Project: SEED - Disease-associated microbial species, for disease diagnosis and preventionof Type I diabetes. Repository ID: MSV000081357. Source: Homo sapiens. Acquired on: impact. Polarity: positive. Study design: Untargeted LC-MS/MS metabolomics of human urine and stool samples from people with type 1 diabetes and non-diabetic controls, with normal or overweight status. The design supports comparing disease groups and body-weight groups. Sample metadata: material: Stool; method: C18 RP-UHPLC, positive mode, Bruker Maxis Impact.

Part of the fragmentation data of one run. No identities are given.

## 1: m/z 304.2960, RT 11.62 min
# Abundant (over 40%)
304.2979
# Less abundant (10 to 40%)
80.0478
# Low abundance (up to 10%)
91.0544, 302.2806

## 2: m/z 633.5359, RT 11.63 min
# Abundant (over 40%)
631.5212, 633.5363
# Less abundant (10 to 40%)
321.2366, 323.2519
# Low abundance (up to 10%)
158.9620, 226.9485, 322.2396, 324.2553, 325.2580, 333.2723

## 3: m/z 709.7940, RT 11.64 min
# Abundant (over 40%)
686.7966, 687.1310, 687.4658
# Less abundant (10 to 40%)
687.8018, 688.1346
# Low abundance (up to 10%)
365.1304, 688.4683, 706.1392, 706.4757, 706.8141, 707.1483, 707.4828

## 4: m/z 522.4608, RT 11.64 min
# Abundant (over 40%)
504.4505, 522.4614
# Less abundant (10 to 40%)
505.4537
# Low abundance (up to 10%)
119.0849, 139.1085, 140.1061, 270.3114, 386.3728, 387.3792, 434.3731, 502.4273, 506.4590, 519.3283, 519.4326, 519.4725, 519.8253, 520.3371, 520.4476, 520.5134, 520.5759, 520.8467

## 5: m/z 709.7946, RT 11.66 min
# Abundant (over 40%)
686.7969, 687.1317, 687.4672
# Less abundant (10 to 40%)
687.8004, 688.1354, 706.4799
# Low abundance (up to 10%)
365.1321, 686.9785, 687.3349, 688.4703, 688.8075, 706.1449, 706.8112, 707.1518, 707.4858

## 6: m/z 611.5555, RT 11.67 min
# Abundant (over 40%)
247.2381, 265.2494, 311.2912
# Less abundant (10 to 40%)
83.0852, 95.0855, 109.0985, 111.1153, 125.0931, 135.1154, 139.1087, 143.1050, 149.1307, 153.1260, 157.1222, 163.1446, 171.1348, 177.1608, 185.1520, 191.1750, 248.2420, 266.2537, 283.2597, 312.2948, 608.4965, 609.5276
# Low abundance (up to 10%)
125.1294, 137.1306, 181.1577

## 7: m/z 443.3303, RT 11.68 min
# Abundant (over 40%)
443.3295
# Low abundance (up to 10%)
129.9845, 179.0643, 277.0386, 287.0997, 315.0898, 333.1029, 337.1050, 343.1680, 389.1657, 441.3110

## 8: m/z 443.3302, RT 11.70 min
# Abundant (over 40%)
443.3302
# Low abundance (up to 10%)
179.0683, 259.0317, 315.0925, 333.0989, 343.1635, 389.1674

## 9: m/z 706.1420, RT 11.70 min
# Abundant (over 40%)
686.7971, 687.1314, 687.4658
# Less abundant (10 to 40%)
687.7998, 706.1451
# Low abundance (up to 10%)
90.9764, 158.9623, 226.9490, 362.9295, 365.1307, 366.1349, 634.5414, 635.5450, 686.6389, 686.9772, 687.3024, 688.1330, 688.4728, 703.5360

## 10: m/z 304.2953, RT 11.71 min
# Abundant (over 40%)
304.2947
# Less abundant (10 to 40%)
80.0485

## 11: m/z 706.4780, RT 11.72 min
# Abundant (over 40%)
686.7988, 687.1328, 687.4673, 706.4791
# Less abundant (10 to 40%)
687.8011
# Low abundance (up to 10%)
158.9605, 226.9478, 365.1325, 366.1387, 635.5441, 688.1353, 688.4684, 703.5368

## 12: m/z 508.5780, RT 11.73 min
# Abundant (over 40%)
506.4676, 508.5770
# Less abundant (10 to 40%)
490.4380
# Low abundance (up to 10%)
256.3003, 270.3120, 488.4243, 489.4208, 490.3730, 491.4013, 491.4429, 492.4435, 505.4525, 506.2839, 506.3509, 506.5601

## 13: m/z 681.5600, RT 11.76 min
# Abundant (over 40%)
365.1328, 681.5590
# Less abundant (10 to 40%)
337.1004, 366.1360, 438.2850
# Low abundance (up to 10%)
117.0900, 157.1023, 313.1933, 351.2228, 371.2344, 380.2448, 380.7458, 389.2487, 409.2627, 409.7669, 438.7853, 447.2882, 467.3034, 467.8105, 496.3260, 496.8289, 525.3450, 554.3712, 563.3743, 583.3882, 678.5768, 679.4561, 679.5403

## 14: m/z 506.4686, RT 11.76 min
# Abundant (over 40%)
506.4671
# Less abundant (10 to 40%)
488.4213, 490.4364, 504.4516
# Low abundance (up to 10%)
129.9834, 489.4264, 491.4399, 503.4358

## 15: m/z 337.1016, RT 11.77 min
# Abundant (over 40%)
337.1025
# Less abundant (10 to 40%)
335.1781
# Low abundance (up to 10%)
267.1612

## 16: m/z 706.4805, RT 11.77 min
# Abundant (over 40%)
686.7987, 687.1336, 706.4806
# Less abundant (10 to 40%)
687.4675
# Low abundance (up to 10%)
90.9755, 158.9623, 226.9485, 227.9508, 365.1326, 366.1392, 496.3214, 687.8005, 688.1356, 688.4750, 703.5277, 703.5684, 704.5679

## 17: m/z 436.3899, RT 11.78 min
# Abundant (over 40%)
436.3900
# Less abundant (10 to 40%)
434.3726
# Low abundance (up to 10%)
433.4586

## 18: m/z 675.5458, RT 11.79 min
# Abundant (over 40%)
365.1322, 675.5461
# Less abundant (10 to 40%)
158.9624, 226.9490, 265.9609, 337.1004, 366.1345, 393.2959, 587.4958, 673.5316
# Low abundance (up to 10%)
90.9771, 129.9875, 186.1223, 338.1058, 351.2234, 361.2292, 380.2434, 389.2479, 394.2986, 438.2865, 438.7876, 447.2927, 467.3089, 467.8113, 496.3242, 554.3662, 588.4968, 672.5105

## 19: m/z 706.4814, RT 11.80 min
# Abundant (over 40%)
706.4818
# Less abundant (10 to 40%)
686.8001, 687.1331, 687.4690
# Low abundance (up to 10%)
158.9626, 226.9496, 362.9227, 365.1326, 366.1365, 438.2896, 686.7178, 687.8033, 688.1389

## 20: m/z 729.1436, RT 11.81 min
# Abundant (over 40%)
706.1477, 706.4802, 706.8160, 725.5847, 726.5913
# Less abundant (10 to 40%)
686.8036, 687.1346, 687.4702, 707.1486, 707.4859, 727.5950
# Low abundance (up to 10%)
226.9511, 685.4276, 686.4288, 687.8077, 688.1318, 705.4733, 705.8105, 706.0358, 706.3973, 707.0631, 707.8161, 708.1627, 709.4804, 709.7419, 709.9893, 710.2407, 727.4446

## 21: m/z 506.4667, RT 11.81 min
# Abundant (over 40%)
506.4689
# Less abundant (10 to 40%)
488.4246, 489.4204, 490.4369, 504.4521
# Low abundance (up to 10%)
129.9849, 158.9605, 256.2982, 488.3438, 491.4353, 503.4294

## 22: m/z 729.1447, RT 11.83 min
# Abundant (over 40%)
706.1485, 706.4818, 706.8181
# Less abundant (10 to 40%)
707.1512, 707.4870, 725.5877, 726.5914
# Low abundance (up to 10%)
226.9491, 686.8005, 687.1369, 687.4651, 687.8030, 695.4757, 705.4761, 705.8085, 706.2479, 706.2911, 706.6161, 706.6762, 707.8157, 709.4857, 709.7334, 709.9955, 710.2388, 710.8035, 725.4894, 727.4501, 727.5906

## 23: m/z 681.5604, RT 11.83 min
# Abundant (over 40%)
365.1339, 681.5605
# Less abundant (10 to 40%)
337.1025
# Low abundance (up to 10%)
117.0909, 175.1301, 226.9485, 338.1036, 351.2247, 366.1366, 380.2429, 389.2472, 409.2655, 438.2847, 447.2828, 467.3022, 496.3232, 505.3274, 525.3420, 583.8993, 678.5719, 679.4539, 679.5652

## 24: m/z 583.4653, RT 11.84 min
# Abundant (over 40%)
583.4641
# Less abundant (10 to 40%)
154.1569, 580.4961
# Low abundance (up to 10%)
90.9766, 95.0852, 107.9674, 143.1055, 155.1617, 158.9633, 177.0501, 200.1631, 226.9488, 243.9434, 264.2653, 267.1552, 278.2831, 279.2867, 301.2092, 327.2183, 540.5109, 580.3596, 581.3789, 581.5039

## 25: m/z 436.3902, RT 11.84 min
# Abundant (over 40%)
436.3905
# Low abundance (up to 10%)
434.3722

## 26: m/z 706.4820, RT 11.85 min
# Abundant (over 40%)
706.4822
# Low abundance (up to 10%)
226.9496, 365.1332, 686.8004, 687.1350, 687.4700, 687.8044

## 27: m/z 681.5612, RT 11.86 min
# Abundant (over 40%)
365.1343, 681.5604
# Less abundant (10 to 40%)
337.1034, 366.1380
# Low abundance (up to 10%)
226.9510, 338.1069, 367.1431, 380.2521, 389.2462, 409.2612, 438.2787, 447.3006, 467.3063, 467.8027, 496.3325, 496.8347, 505.3370, 525.3516, 583.3843, 678.4893, 678.5741, 679.4484, 679.5455

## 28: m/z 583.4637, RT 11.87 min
# Abundant (over 40%)
583.4638
# Less abundant (10 to 40%)
154.1577, 278.2847, 301.2094, 327.2256
# Low abundance (up to 10%)
90.9770, 107.9647, 137.1319, 143.1066, 158.9640, 200.1662, 226.9506, 243.9434, 264.2683, 266.2804, 267.1520, 279.2786, 296.2964, 302.2165, 328.2290, 386.3781, 562.5482, 567.4937, 580.4389, 580.4974, 581.5084

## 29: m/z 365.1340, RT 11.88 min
# Abundant (over 40%)
90.9764, 365.1340
# Less abundant (10 to 40%)
158.9635, 226.9500, 243.0980
# Low abundance (up to 10%)
105.0328, 349.1921, 363.1724, 363.2085

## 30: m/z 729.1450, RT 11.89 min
# Abundant (over 40%)
706.1483, 706.4829, 706.8175
# Less abundant (10 to 40%)
707.1524, 707.4863, 725.5907, 726.5914
# Low abundance (up to 10%)
685.4344, 706.0101, 706.3015, 706.3619, 706.6628, 706.9630, 707.8246, 709.7404, 725.4974, 727.4310, 727.5956
